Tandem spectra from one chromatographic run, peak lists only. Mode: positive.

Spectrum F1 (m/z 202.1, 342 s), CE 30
50.9: 702
53.8: 777
62.7: 999
64.9: 734
66.5: 694
77.0: 696
80.5: 736
95.2: 773
141.8: 727
154.9: 685

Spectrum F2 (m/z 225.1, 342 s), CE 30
58.6: 658
86.1: 753
120.4: 731
131.0: 764
155.9: 818
176.4: 782
186.4: 853
224.9: 999
224.9: 795

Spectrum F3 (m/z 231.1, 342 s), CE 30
62.8: 601
62.8: 656
68.0: 596
68.0: 585
68.0: 586
86.8: 607
99.6: 609
102.1: 598
225.2: 802
225.3: 999

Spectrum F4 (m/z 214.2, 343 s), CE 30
68.1: 983
71.0: 843
71.1: 975
71.1: 830
84.0: 982
98.6: 917
105.9: 814
119.1: 881
134.5: 786
166.4: 999

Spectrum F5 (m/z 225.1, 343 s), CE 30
51.4: 577
52.9: 519
58.7: 505
63.3: 551
81.1: 626
89.6: 568
119.8: 580
187.3: 627
212.7: 545
224.9: 999

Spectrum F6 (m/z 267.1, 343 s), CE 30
65.3: 333
68.1: 357
68.2: 351
73.9: 362
84.4: 323
86.6: 340
88.5: 339
192.8: 317
223.8: 999
231.5: 386

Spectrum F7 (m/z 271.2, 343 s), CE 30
56.2: 220
65.4: 230
68.1: 236
74.0: 237
77.2: 205
97.2: 257
102.1: 234
111.6: 208
160.2: 219
222.0: 999

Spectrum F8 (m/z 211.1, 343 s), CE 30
66.0: 883
71.4: 896
77.9: 974
94.2: 861
127.7: 961
130.0: 903
150.5: 921
158.7: 969
159.9: 999
181.7: 935

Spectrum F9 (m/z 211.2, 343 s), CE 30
62.8: 855
68.1: 863
71.0: 879
72.4: 933
80.7: 895
91.1: 999
92.9: 845
100.7: 846
107.6: 869
207.0: 841

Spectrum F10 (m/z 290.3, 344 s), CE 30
50.8: 479
53.5: 494
63.3: 495
63.4: 500
73.8: 595
74.7: 577
82.0: 518
95.8: 539
201.9: 484
223.5: 999

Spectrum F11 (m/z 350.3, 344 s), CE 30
59.8: 226
62.9: 224
70.9: 253
100.0: 223
115.6: 201
165.7: 208
221.2: 999
273.8: 203
301.5: 252
301.5: 306

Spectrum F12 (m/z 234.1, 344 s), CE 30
56.5: 481
61.1: 512
68.3: 528
79.5: 524
81.7: 481
148.2: 533
186.5: 479
223.6: 523
224.7: 999
225.1: 586

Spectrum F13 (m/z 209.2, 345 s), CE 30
50.9: 774
65.4: 999
71.0: 862
91.6: 824
104.5: 793
105.9: 940
129.9: 777
161.5: 859
187.6: 972
202.9: 795

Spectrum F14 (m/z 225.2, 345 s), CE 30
61.0: 204
71.1: 193
85.7: 210
95.2: 246
98.9: 222
141.0: 192
166.3: 239
202.6: 210
221.1: 999
221.1: 353

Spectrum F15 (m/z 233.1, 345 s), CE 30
63.3: 743
63.4: 723
84.5: 670
84.8: 630
146.4: 645
172.5: 647
184.8: 615
192.0: 617
224.7: 999
225.1: 641

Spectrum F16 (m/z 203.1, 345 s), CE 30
62.7: 902
64.2: 831
70.9: 862
70.9: 905
85.1: 832
104.2: 819
115.9: 846
127.5: 876
137.7: 871
189.4: 999

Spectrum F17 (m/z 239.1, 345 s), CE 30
50.6: 400
60.9: 399
62.8: 416
67.9: 399
77.1: 444
97.1: 429
103.3: 429
117.7: 513
129.1: 410
225.6: 999

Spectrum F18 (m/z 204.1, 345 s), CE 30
58.1: 868
61.6: 838
65.3: 934
65.3: 956
66.8: 832
67.9: 978
67.9: 841
69.2: 999
73.8: 896
80.3: 905

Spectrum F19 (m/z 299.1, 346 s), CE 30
68.7: 444
81.4: 604
93.5: 462
101.5: 483
150.4: 483
177.5: 435
192.3: 488
209.1: 558
223.3: 999
223.3: 825

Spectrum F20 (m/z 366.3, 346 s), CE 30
68.1: 351
70.9: 324
72.5: 312
202.3: 300
223.2: 999
230.4: 308
243.3: 377
301.5: 324
308.0: 304
344.9: 327

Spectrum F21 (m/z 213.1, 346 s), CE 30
54.4: 704
66.0: 853
71.0: 799
72.2: 999
75.2: 726
85.7: 726
99.7: 695
104.4: 725
117.3: 721
153.1: 739

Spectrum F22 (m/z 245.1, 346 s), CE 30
68.2: 158
68.2: 131
74.1: 135
74.1: 144
84.6: 126
102.1: 132
150.4: 127
176.3: 131
194.6: 127
221.0: 999

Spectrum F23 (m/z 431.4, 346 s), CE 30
66.0: 241
135.7: 207
138.7: 211
143.2: 240
152.8: 215
221.7: 228
221.7: 999
301.5: 276
339.9: 207
345.5: 233

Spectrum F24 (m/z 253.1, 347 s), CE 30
60.4: 208
65.4: 200
73.8: 188
75.2: 226
86.6: 185
107.6: 195
134.7: 183
194.4: 190
222.1: 999
243.8: 184

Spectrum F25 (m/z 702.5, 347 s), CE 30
65.4: 327
73.2: 353
104.8: 315
115.3: 350
118.1: 327
133.1: 338
222.9: 999
301.5: 393
623.6: 347
688.2: 317

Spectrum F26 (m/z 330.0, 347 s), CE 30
63.3: 344
89.2: 282
140.5: 326
197.2: 288
199.4: 306
209.1: 340
222.8: 398
222.9: 999
222.9: 332
225.1: 324

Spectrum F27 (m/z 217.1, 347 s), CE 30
62.8: 877
66.6: 818
68.0: 960
68.1: 999
70.9: 958
73.9: 852
77.8: 914
84.4: 870
109.9: 839
125.5: 812

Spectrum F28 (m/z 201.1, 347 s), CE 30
62.5: 818
63.1: 999
68.1: 905
68.2: 824
79.8: 839
81.8: 837
87.3: 857
90.7: 775
92.2: 764
122.4: 854

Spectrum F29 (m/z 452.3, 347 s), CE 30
70.8: 171
92.7: 180
126.0: 173
221.6: 999
264.0: 219
301.5: 201
301.5: 266
385.3: 183
408.0: 173
421.3: 190

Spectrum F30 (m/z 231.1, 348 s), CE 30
51.0: 251
58.8: 251
65.0: 250
71.0: 269
74.0: 283
80.4: 247
102.1: 275
151.1: 291
203.0: 266
223.0: 999

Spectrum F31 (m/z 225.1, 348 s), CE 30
56.1: 894
62.8: 921
68.0: 999
73.7: 993
73.9: 994
84.3: 928
134.4: 899
160.0: 890
166.7: 927
203.8: 974

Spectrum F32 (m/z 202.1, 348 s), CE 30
53.4: 999
54.7: 904
58.7: 883
63.5: 946
70.3: 995
77.9: 842
80.2: 851
99.7: 927
104.5: 846
159.0: 940

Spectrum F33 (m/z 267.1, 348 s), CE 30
54.7: 474
57.7: 431
62.9: 504
62.9: 445
77.8: 396
92.7: 414
142.6: 445
224.8: 482
225.3: 999
241.5: 421

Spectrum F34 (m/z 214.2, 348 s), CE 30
62.9: 987
65.5: 970
77.4: 914
79.4: 882
80.8: 999
92.7: 878
107.7: 882
136.0: 992
150.0: 906
167.7: 885

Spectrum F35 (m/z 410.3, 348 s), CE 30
68.1: 267
80.8: 256
85.6: 274
113.1: 254
126.2: 337
130.5: 284
214.0: 260
221.0: 856
221.0: 999
301.5: 690

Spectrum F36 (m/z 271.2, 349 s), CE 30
65.5: 127
71.0: 191
74.0: 151
84.4: 124
107.5: 129
111.3: 129
150.6: 138
151.1: 144
179.5: 126
220.8: 999

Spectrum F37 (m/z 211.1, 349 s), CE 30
54.7: 860
63.3: 917
68.5: 786
81.6: 887
116.8: 999
116.9: 874
123.5: 855
149.6: 890
158.9: 846

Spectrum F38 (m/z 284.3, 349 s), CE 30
50.2: 443
52.1: 473
62.7: 456
68.0: 560
77.1: 446
84.6: 506
87.3: 489
139.4: 471
218.6: 491
225.3: 999

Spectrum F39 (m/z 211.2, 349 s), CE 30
58.1: 729
60.1: 806
60.3: 786
70.8: 999
73.8: 888
77.5: 746
91.1: 859
119.2: 776
133.9: 740
150.1: 840

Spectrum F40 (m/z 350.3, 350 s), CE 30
51.4: 163
76.8: 184
80.8: 209
84.5: 164
200.7: 164
211.4: 179
221.5: 999
240.9: 188
264.3: 171
301.5: 247

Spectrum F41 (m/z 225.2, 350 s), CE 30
58.7: 177
65.4: 222
65.4: 182
68.1: 218
68.6: 176
75.7: 207
77.4: 211
105.9: 178
213.3: 179
221.3: 999

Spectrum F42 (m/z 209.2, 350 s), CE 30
62.9: 999
65.4: 824
65.6: 880
70.9: 894
73.9: 840
80.7: 880
81.1: 838
107.3: 894
114.7: 876
139.7: 818

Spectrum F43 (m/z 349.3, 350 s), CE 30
61.3: 318
65.2: 342
65.3: 361
68.1: 367
68.1: 321
91.5: 345
177.7: 317
221.8: 999
221.8: 809
301.5: 421

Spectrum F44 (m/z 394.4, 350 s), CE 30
75.2: 147
76.6: 146
80.4: 136
88.1: 146
98.1: 140
181.7: 129
220.7: 326
220.7: 999
301.5: 388
377.6: 140

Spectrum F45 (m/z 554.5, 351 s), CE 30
76.8: 381
96.6: 395
114.1: 344
133.2: 408
196.0: 345
196.9: 343
220.4: 338
224.7: 999
235.6: 353
301.5: 418

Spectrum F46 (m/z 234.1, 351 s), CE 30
55.0: 774
63.3: 836
63.6: 794
70.9: 749
70.9: 752
86.6: 828
92.9: 747
97.7: 791
211.8: 798
224.7: 999

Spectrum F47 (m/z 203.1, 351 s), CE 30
62.8: 931
65.3: 898
66.6: 808
67.8: 999
84.2: 824
96.5: 888
102.1: 936
113.7: 975
122.9: 820
153.8: 932

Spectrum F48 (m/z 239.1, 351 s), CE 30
57.4: 450
60.1: 488
80.5: 459
95.9: 487
97.0: 588
112.4: 452
147.4: 470
187.1: 503
207.5: 555
225.6: 999

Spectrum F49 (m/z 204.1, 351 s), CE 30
70.8: 999
77.1: 811
77.1: 920
80.7: 788
97.9: 813
104.5: 820
104.7: 839
120.8: 814
121.0: 912
143.7: 907

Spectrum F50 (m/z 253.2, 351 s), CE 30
63.3: 526
63.3: 574
66.0: 492
68.7: 634
71.5: 509
114.1: 563
146.3: 493
151.2: 491
183.3: 540
224.2: 999

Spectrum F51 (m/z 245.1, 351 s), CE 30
67.2: 195
68.0: 200
68.1: 193
71.0: 193
79.6: 203
102.1: 227
178.4: 184
208.7: 199
219.8: 183
222.4: 999

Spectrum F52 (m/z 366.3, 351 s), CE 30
62.2: 263
68.0: 270
70.9: 249
91.2: 250
102.1: 336
103.0: 254
173.9: 258
181.3: 252
223.2: 999
301.5: 316

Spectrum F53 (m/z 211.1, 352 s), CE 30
51.0: 862
53.9: 814
66.8: 872
69.9: 911
81.7: 999
84.7: 915
112.0: 819
172.3: 981
173.4: 890
198.1: 855

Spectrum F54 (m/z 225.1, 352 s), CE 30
51.7: 727
63.2: 784
68.6: 813
73.9: 756
74.3: 768
84.8: 733
115.3: 765
116.3: 777
127.3: 855
224.9: 999

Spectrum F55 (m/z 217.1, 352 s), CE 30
51.4: 796
57.6: 858
85.2: 879
92.2: 818
108.2: 790
162.2: 819
167.1: 819
177.5: 999
192.6: 940
210.5: 940

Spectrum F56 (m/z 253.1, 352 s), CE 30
62.9: 190
65.4: 182
68.1: 189
77.3: 231
88.5: 177
112.8: 180
150.4: 186
162.7: 209
164.2: 190
222.1: 999

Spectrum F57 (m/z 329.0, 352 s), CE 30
62.5: 797
65.3: 722
77.7: 716
84.3: 830
141.0: 749
147.3: 718
167.3: 729
225.3: 999
247.3: 731
326.5: 753

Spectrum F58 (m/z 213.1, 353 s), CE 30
51.7: 765
62.0: 753
63.2: 999
71.4: 837
82.7: 819
148.8: 759
153.3: 869
173.6: 857
174.8: 786
181.6: 842

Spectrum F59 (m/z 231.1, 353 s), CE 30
62.8: 567
68.0: 489
71.0: 470
94.7: 482
104.6: 521
105.8: 512
132.8: 600
164.3: 464
191.8: 502
225.7: 999

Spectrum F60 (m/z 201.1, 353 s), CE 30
50.9: 773
56.7: 777
65.5: 861
68.2: 905
80.8: 999
91.6: 843
125.9: 910
157.5: 788

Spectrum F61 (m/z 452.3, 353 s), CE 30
62.8: 235
63.4: 248
65.4: 223
65.5: 222
84.4: 221
88.4: 244
92.6: 233
221.6: 430
221.6: 999
301.5: 324

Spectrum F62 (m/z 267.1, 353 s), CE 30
65.3: 243
65.4: 269
71.0: 305
71.0: 310
77.1: 262
77.3: 291
119.5: 255
126.2: 259
184.6: 248
223.0: 999

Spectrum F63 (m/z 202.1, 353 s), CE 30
50.6: 866
57.5: 936
65.8: 857
71.5: 895
74.0: 967
77.9: 939
91.0: 899
99.3: 917
140.6: 986
182.3: 999

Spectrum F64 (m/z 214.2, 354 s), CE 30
60.5: 873
62.9: 979
63.0: 872
63.6: 834
73.5: 949
77.4: 968
85.9: 857
119.6: 999
135.6: 971
170.3: 869

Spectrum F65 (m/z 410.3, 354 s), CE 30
52.5: 487
62.7: 496
67.9: 585
70.8: 516
80.5: 547
84.2: 506
102.1: 557
224.9: 999
252.8: 626
376.5: 495

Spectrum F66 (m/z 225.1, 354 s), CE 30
52.5: 517
58.7: 591
61.0: 515
63.4: 747
65.9: 546
71.5: 583
73.0: 517
73.8: 520
103.0: 588
224.9: 999

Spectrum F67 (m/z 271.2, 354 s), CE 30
63.7: 259
71.3: 254
106.3: 288
115.4: 253
221.7: 999
221.8: 733
226.7: 303
228.3: 270
255.0: 292
267.7: 255

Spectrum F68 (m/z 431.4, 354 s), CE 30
62.8: 156
71.1: 154
77.2: 198
77.3: 163
78.4: 161
80.1: 160
86.5: 151
221.0: 999
241.6: 165
301.5: 416

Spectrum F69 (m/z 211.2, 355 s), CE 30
51.2: 895
58.1: 845
66.7: 831
68.1: 893
86.6: 933
91.1: 862
91.4: 953
102.1: 971
181.7: 999
183.8: 954

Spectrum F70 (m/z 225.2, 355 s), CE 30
54.0: 227
60.6: 223
60.6: 253
62.8: 261
63.9: 231
68.1: 247
86.5: 244
142.3: 226
200.8: 222
222.6: 999

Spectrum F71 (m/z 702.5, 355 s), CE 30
57.5: 413
63.3: 498
68.6: 381
71.4: 390
76.2: 390
80.8: 357
250.0: 419
301.5: 999
377.5: 408
638.6: 410

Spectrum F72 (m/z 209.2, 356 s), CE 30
54.9: 896
62.8: 889
65.3: 912
69.3: 908
77.2: 999
104.1: 940
180.2: 888
187.9: 868
190.5: 949
206.8: 965

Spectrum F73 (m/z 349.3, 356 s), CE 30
62.6: 482
65.0: 474
65.2: 556
67.5: 500
68.0: 487
84.2: 559
175.1: 523
224.9: 892
224.9: 999
242.6: 488

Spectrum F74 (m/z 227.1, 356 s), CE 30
63.2: 589
63.3: 585
86.0: 558
87.3: 628
102.1: 653
125.4: 562
194.2: 567
224.9: 999
224.9: 731
225.1: 674

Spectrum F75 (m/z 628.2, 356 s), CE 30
60.8: 318
61.7: 308
80.7: 315
92.7: 277
102.0: 307
209.8: 286
222.0: 999
222.0: 616
301.5: 491
309.2: 279

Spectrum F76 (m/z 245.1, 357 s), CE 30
50.0: 407
50.5: 404
62.7: 430
68.1: 528
93.2: 388
102.1: 425
140.1: 377
166.5: 415
177.3: 396
224.6: 999

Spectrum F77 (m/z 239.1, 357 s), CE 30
60.0: 469
62.8: 610
65.1: 482
65.3: 545
65.3: 500
77.0: 470
121.4: 580
125.0: 538
202.8: 458
225.6: 999

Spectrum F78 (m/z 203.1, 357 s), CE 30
61.9: 868
65.3: 821
67.9: 837
68.0: 809
77.1: 878
86.4: 831
103.7: 999
122.5: 809
157.1: 819
159.4: 873

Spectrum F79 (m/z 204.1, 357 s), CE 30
53.3: 714
53.4: 800
58.7: 741
65.3: 806
68.0: 999
83.1: 709
92.6: 820
108.4: 714
146.5: 842
147.3: 747

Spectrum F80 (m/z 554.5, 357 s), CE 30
50.1: 179
66.2: 179
67.2: 183
82.2: 182
154.2: 183
221.0: 293
221.0: 999
221.0: 190
225.1: 210
287.8: 179

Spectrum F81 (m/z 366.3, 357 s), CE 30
70.9: 449
92.8: 467
98.8: 430
127.7: 449
143.2: 451
195.7: 432
223.2: 640
223.3: 999
224.2: 421
301.5: 589

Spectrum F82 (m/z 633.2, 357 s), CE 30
65.2: 581
96.6: 554
107.9: 567
108.5: 549
183.9: 601
225.2: 811
225.2: 999
277.1: 550
302.6: 577
470.3: 536

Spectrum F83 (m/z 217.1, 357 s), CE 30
52.5: 952
58.1: 893
68.2: 909
68.2: 963
68.4: 904
119.5: 967
136.0: 999
136.4: 980
192.5: 999
217.1: 942

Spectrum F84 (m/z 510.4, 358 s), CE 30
61.3: 269
65.4: 316
68.1: 289
68.1: 304
103.4: 276
193.7: 274
223.4: 999
272.6: 292
328.5: 290
366.6: 269

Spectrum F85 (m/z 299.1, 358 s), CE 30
55.8: 418
58.4: 458
58.7: 390
65.9: 406
104.6: 443
147.8: 449
189.0: 427
223.3: 999
246.2: 478
298.9: 525

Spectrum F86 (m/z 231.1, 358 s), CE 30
62.8: 504
62.8: 470
65.4: 423
68.1: 454
80.7: 400
83.3: 424
145.4: 392
202.5: 370
222.1: 398
224.2: 999

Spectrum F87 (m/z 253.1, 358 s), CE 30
54.0: 210
59.0: 216
133.5: 201
163.2: 219
182.8: 203
185.4: 243
188.4: 205
208.7: 211
222.4: 999
238.2: 201

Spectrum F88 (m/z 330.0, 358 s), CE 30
53.4: 357
63.4: 373
65.9: 359
74.6: 420
74.7: 414
155.9: 373
217.3: 380
222.9: 639
222.9: 999
301.5: 452

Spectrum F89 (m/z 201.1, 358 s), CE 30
50.2: 811
53.8: 999
65.4: 934
68.1: 867
70.8: 850
77.1: 828
77.2: 754
83.9: 845
97.4: 755
99.8: 814

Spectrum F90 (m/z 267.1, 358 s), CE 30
63.0: 135
71.0: 160
84.6: 149
102.1: 133
110.4: 134
126.9: 129
152.5: 136
218.7: 173
220.9: 999
258.3: 136

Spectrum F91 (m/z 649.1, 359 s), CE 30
58.7: 561
68.5: 530
73.4: 492
93.2: 554
131.5: 522
301.5: 999
343.5: 510
411.8: 524
519.8: 634
639.6: 586

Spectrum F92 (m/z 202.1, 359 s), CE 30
65.2: 723
65.3: 729
65.3: 860
65.4: 726
68.0: 748
70.9: 999
80.6: 892
119.3: 739
184.7: 842
195.2: 746

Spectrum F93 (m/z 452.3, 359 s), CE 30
55.4: 218
68.7: 233
125.9: 211
192.3: 210
193.8: 216
221.6: 448
221.6: 999
225.1: 274
301.5: 325
389.9: 220

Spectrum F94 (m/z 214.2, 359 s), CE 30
77.3: 897
78.9: 853
84.5: 820
84.5: 837
102.1: 999
133.4: 759
150.2: 828
172.5: 788
189.6: 771
195.4: 749

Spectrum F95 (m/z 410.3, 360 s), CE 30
65.3: 384
67.9: 400
143.5: 410
183.4: 426
200.0: 402
224.9: 999
290.2: 453
301.5: 488
351.4: 425
397.2: 410

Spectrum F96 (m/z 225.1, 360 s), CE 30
67.8: 560
93.9: 679
96.6: 622
96.9: 614
100.7: 638
127.0: 674
224.9: 999
224.9: 803

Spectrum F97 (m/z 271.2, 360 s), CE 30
65.3: 714
77.1: 845
77.1: 712
84.9: 753
126.7: 782
187.2: 885
194.7: 817
224.9: 936
224.9: 999
248.7: 746

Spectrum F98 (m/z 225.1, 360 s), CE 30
62.7: 843
62.7: 737
64.7: 661
65.3: 772
65.7: 722
73.8: 999
80.6: 673
84.2: 729
88.2: 725
104.2: 671

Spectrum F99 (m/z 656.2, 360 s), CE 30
57.3: 345
63.3: 372
82.5: 417
85.0: 395
285.6: 343
301.5: 999
408.1: 346
432.6: 406
485.9: 343
513.3: 408

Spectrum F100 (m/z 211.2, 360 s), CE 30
62.8: 825
62.9: 750
62.9: 837
65.4: 999
70.9: 947
71.0: 766
99.1: 858
102.1: 755
115.3: 936
115.4: 877

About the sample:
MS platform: Thermo Q Exactive HF-X Orbitrap
Preparation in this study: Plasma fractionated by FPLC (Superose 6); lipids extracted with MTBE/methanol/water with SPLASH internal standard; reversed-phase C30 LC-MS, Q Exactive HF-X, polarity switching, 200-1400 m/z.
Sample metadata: run type: pooled QC; method: reversed phase C30, polarity switching; material: Blood (plasma); sec fraction: QC Pool; chromatography: Reversed phase; Thermo Accucore C30 (150 x 2.1 mm, 2.6 µm)
Title: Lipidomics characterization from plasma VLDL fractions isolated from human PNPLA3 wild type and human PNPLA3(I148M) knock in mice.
